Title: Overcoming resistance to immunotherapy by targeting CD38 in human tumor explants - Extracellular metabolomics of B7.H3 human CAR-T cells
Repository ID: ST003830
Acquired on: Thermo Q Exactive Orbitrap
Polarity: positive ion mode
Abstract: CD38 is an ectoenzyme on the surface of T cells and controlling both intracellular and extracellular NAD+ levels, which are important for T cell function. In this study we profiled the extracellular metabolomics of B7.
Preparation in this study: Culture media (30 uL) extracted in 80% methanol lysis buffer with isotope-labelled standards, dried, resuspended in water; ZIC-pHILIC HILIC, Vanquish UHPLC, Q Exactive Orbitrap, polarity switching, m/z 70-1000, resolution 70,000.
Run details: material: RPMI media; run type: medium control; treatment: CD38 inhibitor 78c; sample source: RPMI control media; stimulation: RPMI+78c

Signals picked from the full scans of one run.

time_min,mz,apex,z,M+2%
9.70,317.145,5.3e5,-,-
9.70,247.165,5.2e5,-,-
9.70,139.050,4.8e5,-,-
9.70,115.075,4.4e5,-,-
9.70,465.169,4.4e5,-,-
9.70,186.088,4.3e5,-,-
9.70,126.074,3.6e5,-,-
9.70,204.134,3.5e5,-,-
9.70,112.112,3.5e5,-,-
9.72,175.119,2.0e6,-,-
9.72,365.106,1.5e6,1,-
9.72,311.095,8.3e5,-,-
9.72,150.014,7.3e5,-,-
9.72,217.082,6.1e5,-,-
9.72,855.746,5.8e5,-,-
9.72,89.071,5.4e5,-,-
9.74,364.122,1.2e6,-,-
9.74,315.154,1.0e6,-,-
9.74,194.085,9.8e5,-,-
9.74,342.139,9.1e5,-,-
9.74,184.027,5.3e5,-,-
9.74,123.055,4.1e5,-,-
9.74,273.065,3.3e5,-,-
9.76,142.098,4.6e5,-,-
9.78,110.057,2.9e6,-,-
9.78,150.076,1.4e6,-,-
9.78,384.115,1.1e6,-,-
9.78,205.118,7.0e5,-,-
9.78,178.071,6.3e5,-,-
9.78,79.043,5.6e5,-,-
9.78,445.193,4.4e5,-,-
9.78,188.092,3.4e5,-,-
9.80,216.063,8.6e5,-,-
9.80,252.108,6.1e5,-,-
9.80,106.053,5.3e5,-,-
9.80,117.066,4.2e5,-,-
9.80,320.145,3.7e5,-,-
9.80,107.047,3.7e5,-,-
9.80,106.055,3.5e5,-,-
9.81,235.129,1.8e6,-,-
9.81,154.098,1.4e6,-,-
9.81,353.119,1.2e6,-,-
9.81,224.067,1.1e6,-,-
9.81,243.074,8.7e5,-,-
9.81,152.082,4.8e5,-,-
9.81,323.145,4.3e5,-,-
9.83,148.054,2.3e6,-,-
9.83,364.122,1.1e6,-,-
9.83,263.146,7.8e5,-,-
9.83,143.082,5.9e5,-,-
9.83,130.057,5.1e5,-,-
9.83,200.056,4.4e5,-,-
9.83,391.183,3.4e5,-,-
9.85,148.012,8.2e5,-,-
9.85,950.822,5.7e5,-,-
9.85,171.149,5.3e5,-,-
9.85,131.047,5.2e5,-,-
9.85,855.685,4.8e5,-,-
9.85,170.042,4.6e5,-,-
9.85,148.050,4.1e5,-,-
9.87,164.092,2.0e6,-,-
9.87,152.047,7.2e5,-,-
9.87,317.083,7.2e5,-,-
9.87,257.077,6.0e5,-,-
9.87,339.065,5.1e5,-,-
9.87,262.051,4.8e5,-,-
9.87,387.191,4.3e5,-,-
9.87,912.599,4.1e5,-,-
9.87,226.130,4.0e5,-,-
9.89,115.087,2.4e6,-,-
9.89,214.059,2.4e6,-,-
9.89,114.055,1.8e6,-,-
9.89,131.034,1.2e6,-,-
9.89,130.098,8.7e5,-,-
9.89,89.055,8.0e5,-,-
9.89,160.108,7.8e5,-,-
9.89,160.074,7.4e5,-,-
9.89,85.028,7.4e5,-,-
9.89,300.130,6.8e5,-,-
9.89,107.065,6.8e5,-,-
9.89,226.038,5.0e5,-,-
9.89,302.135,4.2e5,-,-
9.91,192.024,1.8e6,-,-
9.91,177.100,1.2e6,-,-
9.91,141.066,8.3e5,-,-
9.91,269.026,7.7e5,-,-
9.91,215.114,7.4e5,-,-
9.91,153.071,5.8e5,-,-
9.91,256.140,5.1e5,-,-
9.91,158.093,4.6e5,-,-
9.91,600.283,4.0e5,-,-
9.91,142.050,3.5e5,-,-
9.91,245.113,3.3e5,-,-
9.91,117.074,3.3e5,-,-
9.93,200.103,1.1e6,-,-
9.93,212.005,1.1e6,-,-
9.93,148.052,8.2e5,-,-
9.93,299.037,7.9e5,-,-
9.93,133.097,5.6e5,-,-
9.95,319.161,2.5e6,1,-
9.95,249.145,1.9e6,1,-
9.95,70.065,1.1e6,-,-
9.95,263.124,8.7e5,-,-
9.95,247.092,5.6e5,-,-
9.95,176.109,4.6e5,-,-
9.95,951.042,4.1e5,-,-
9.97,185.103,9.9e5,-,-
9.97,332.193,9.6e5,-,-
9.97,120.081,3.3e5,-,-
9.97,246.156,3.2e5,-,-
9.99,241.130,2.5e6,-,-
9.99,271.140,1.6e6,-,-
9.99,285.119,1.4e6,-,-
9.99,88.076,1.4e6,-,-
9.99,144.982,9.6e5,-,-
9.99,164.067,8.7e5,-,-
9.99,128.107,5.0e5,-,-
9.99,119.090,4.5e5,-,-
9.99,280.102,3.8e5,-,-
9.99,141.114,3.7e5,-,-
9.99,100.076,3.7e5,-,-
9.99,136.061,3.5e5,-,-
9.99,258.156,3.2e5,-,-
10.01,259.140,2.3e6,1,-
10.01,245.077,7.1e5,-,-
10.01,164.056,4.4e5,-,-
10.03,178.009,1.4e6,-,-
10.03,218.114,7.5e5,-,-
10.03,158.154,5.8e5,-,-
10.03,212.104,4.8e5,-,-
10.03,218.102,4.7e5,-,-
10.03,407.189,4.0e5,-,-
10.03,219.134,3.5e5,-,-
10.04,273.003,2.1e6,-,-
10.04,275.087,1.2e6,-,-
10.04,260.074,8.1e5,-,-
10.04,302.146,6.1e5,-,-
10.04,289.052,5.5e5,-,-
10.04,329.061,5.0e5,-,-
10.04,92.046,4.7e5,-,-
10.04,212.064,4.5e5,-,-
10.04,321.140,4.5e5,-,-
10.04,98.060,4.1e5,-,-
10.04,229.082,3.7e5,-,-
10.04,287.135,3.6e5,-,-
10.06,139.055,3.3e6,-,-
10.06,238.092,2.8e6,1,-
10.06,177.062,2.1e6,-,-
10.06,74.024,2.1e6,-,-
10.06,230.114,1.5e6,-,-
10.06,202.071,1.5e6,-,-
10.06,215.018,1.4e6,-,-
10.06,356.155,1.0e6,-,-
10.06,279.119,8.7e5,-,-
10.06,157.061,7.8e5,-,-
10.06,274.103,7.5e5,-,-
10.06,294.985,5.6e5,-,-
10.06,263.087,5.5e5,-,-
10.06,307.114,5.5e5,-,-
10.06,277.103,4.7e5,-,-
10.06,311.034,3.4e5,-,-
10.06,272.088,3.3e5,-,-
10.08,274.123,5.4e5,-,-
10.08,155.107,5.0e5,-,-
10.08,218.150,3.3e5,-,-
10.08,156.084,3.2e5,-,-
10.12,166.063,9.7e5,-,-
10.12,250.051,4.5e5,-,-
10.12,855.937,4.0e5,-,-
10.12,191.139,3.2e5,-,-
10.14,321.093,2.1e6,1,-
10.18,232.129,4.2e5,-,-
10.18,370.004,3.2e5,-,-
10.20,335.156,1.2e6,1,-
10.20,250.092,1.2e6,-,-
10.20,287.110,8.7e5,-,-
10.20,172.072,8.5e5,-,-
10.20,332.095,3.8e5,-,-
10.20,299.135,3.5e5,-,-
10.20,309.092,3.3e5,-,-
10.22,292.103,2.9e6,1,-
10.22,166.061,6.4e5,-,-
10.22,273.130,6.3e5,-,-
10.22,290.123,4.7e5,-,-
10.22,381.079,3.3e5,-,-
10.24,130.159,1.8e6,1,-
10.24,166.077,1.2e6,-,-
10.24,148.071,7.4e5,-,-
10.26,292.027,6.1e5,-,-
10.26,199.072,5.0e5,-,-
10.26,236.124,3.3e5,-,-
10.28,270.045,3.0e6,-,-
10.28,275.135,2.7e6,1,-
10.28,263.135,2.6e6,1,-
10.28,298.101,2.1e6,1,-
10.28,188.053,2.1e6,-,-
10.28,123.040,1.9e6,1,-
10.28,234.077,1.4e6,-,-
10.28,210.035,1.2e6,-,-
10.28,190.082,8.2e5,-,-
